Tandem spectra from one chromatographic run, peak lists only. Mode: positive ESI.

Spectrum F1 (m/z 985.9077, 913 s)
trace (below 4%): m/z 155.070 367.138 982.900 983.401
dominant (above 50% of base peak): m/z 985.906

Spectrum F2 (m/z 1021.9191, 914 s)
trace (below 4%): m/z 69.034 155.070 241.108 367.137 385.144 453.175 471.183 539.212 557.223 625.245 1018.409 1018.909 1019.413 1019.915
dominant (above 50% of base peak): m/z 1021.918

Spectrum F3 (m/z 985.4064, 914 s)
trace (below 4%): m/z 155.070 385.147 453.172 982.397 982.899 983.410 983.902
dominant (above 50% of base peak): m/z 985.404

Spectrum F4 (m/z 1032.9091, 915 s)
trace (below 4%): m/z 475.155 647.228 989.888 997.399
minor (4-15%): m/z 860.340 860.834 903.349 989.386 996.394 996.897 1029.904 1030.400 1030.895 1031.395
dominant (above 50% of base peak): m/z 1032.908

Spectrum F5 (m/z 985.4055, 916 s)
trace (below 4%): m/z 155.070 367.137 453.172 982.394 982.897 983.401
dominant (above 50% of base peak): m/z 985.403

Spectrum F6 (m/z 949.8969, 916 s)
trace (below 4%): m/z 155.070
dominant (above 50% of base peak): m/z 949.896

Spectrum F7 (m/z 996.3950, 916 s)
minor (4-15%): m/z 69.033 241.108 327.143 345.155 960.385 993.391 993.892 994.389 994.889
major (15-50%): m/z 155.070
dominant (above 50% of base peak): m/z 996.395

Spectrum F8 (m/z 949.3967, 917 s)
trace (below 4%): m/z 155.070 947.390
dominant (above 50% of base peak): m/z 949.393

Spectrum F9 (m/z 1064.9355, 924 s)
trace (below 4%): m/z 155.070
dominant (above 50% of base peak): m/z 1064.936

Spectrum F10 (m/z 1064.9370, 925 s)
trace (below 4%): m/z 69.033 155.071 453.175 539.210 1061.938 1062.445 1062.948
dominant (above 50% of base peak): m/z 1064.937

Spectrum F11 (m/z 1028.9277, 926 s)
trace (below 4%): m/z 155.071
dominant (above 50% of base peak): m/z 1028.927

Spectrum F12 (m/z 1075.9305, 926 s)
trace (below 4%): m/z 389.118 903.354 903.859 946.372 946.873 1032.907 1039.417
minor (4-15%): m/z 1039.920 1072.422 1072.923 1073.418 1073.915 1074.416
dominant (above 50% of base peak): m/z 1075.929

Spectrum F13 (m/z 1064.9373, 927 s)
trace (below 4%): m/z 69.033 155.070 367.138 453.173 471.182 539.212 1061.429 1061.934 1062.433 1062.931
dominant (above 50% of base peak): m/z 1064.937

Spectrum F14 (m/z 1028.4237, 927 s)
trace (below 4%): m/z 155.070 1025.415 1025.921 1026.431
dominant (above 50% of base peak): m/z 1028.424

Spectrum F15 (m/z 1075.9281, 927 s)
trace (below 4%): m/z 903.859 1040.416
minor (4-15%): m/z 946.867 1039.413 1039.915 1072.423 1072.921 1073.419 1073.909 1074.411
dominant (above 50% of base peak): m/z 1075.927

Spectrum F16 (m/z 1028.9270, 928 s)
trace (below 4%): m/z 69.033 155.071 367.136 453.173 1025.922 1026.420
dominant (above 50% of base peak): m/z 1028.925

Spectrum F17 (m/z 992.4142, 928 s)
trace (below 4%): m/z 155.071 989.912
dominant (above 50% of base peak): m/z 992.413

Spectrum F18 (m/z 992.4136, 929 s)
trace (below 4%): m/z 155.071 989.401
dominant (above 50% of base peak): m/z 992.414

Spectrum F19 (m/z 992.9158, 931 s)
trace (below 4%): m/z 155.070
dominant (above 50% of base peak): m/z 992.915

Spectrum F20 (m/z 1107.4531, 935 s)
trace (below 4%): m/z 155.071
dominant (above 50% of base peak): m/z 1107.452

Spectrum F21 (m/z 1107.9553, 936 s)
trace (below 4%): m/z 155.070 453.172 1104.950 1105.463
dominant (above 50% of base peak): m/z 1107.954

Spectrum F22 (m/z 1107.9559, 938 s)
trace (below 4%): m/z 155.070
dominant (above 50% of base peak): m/z 1107.953

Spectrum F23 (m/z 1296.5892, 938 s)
trace (below 4%): m/z 659.789
minor (4-15%): m/z 661.292 977.435 978.439 978.941
major (15-50%): m/z 660.290 977.937 1296.587
dominant (above 50% of base peak): m/z 659.286

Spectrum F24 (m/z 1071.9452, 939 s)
trace (below 4%): m/z 155.070
dominant (above 50% of base peak): m/z 1071.944

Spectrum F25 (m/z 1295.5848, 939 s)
trace (below 4%): m/z 659.787 1293.080 1293.575
minor (4-15%): m/z 661.293 977.433 978.438 978.938
major (15-50%): m/z 660.290 977.935
dominant (above 50% of base peak): m/z 659.286 1295.583

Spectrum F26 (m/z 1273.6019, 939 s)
trace (below 4%): m/z 525.179 583.249
minor (4-15%): m/z 582.246 639.312
major (15-50%): m/z 581.242 638.308
dominant (above 50% of base peak): m/z 637.305 1273.599

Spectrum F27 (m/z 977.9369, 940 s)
trace (below 4%): m/z 974.424 975.426
minor (4-15%): m/z 661.293 974.924
major (15-50%): m/z 660.291
dominant (above 50% of base peak): m/z 659.287 977.935

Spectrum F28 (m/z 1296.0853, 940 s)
trace (below 4%): m/z 659.788 978.941
minor (4-15%): m/z 661.293 977.435 977.938 978.439
major (15-50%): m/z 660.291 1296.085
dominant (above 50% of base peak): m/z 659.287

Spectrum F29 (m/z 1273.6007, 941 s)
minor (4-15%): m/z 581.243 582.246 639.312
major (15-50%): m/z 638.308
dominant (above 50% of base peak): m/z 637.305 1273.601

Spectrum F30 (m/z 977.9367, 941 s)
trace (below 4%): m/z 974.929 975.438
minor (4-15%): m/z 661.294
major (15-50%): m/z 660.290
dominant (above 50% of base peak): m/z 659.286 977.937

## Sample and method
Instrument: impact II
Run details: run type: blank; method: positive mode, impact II
Project: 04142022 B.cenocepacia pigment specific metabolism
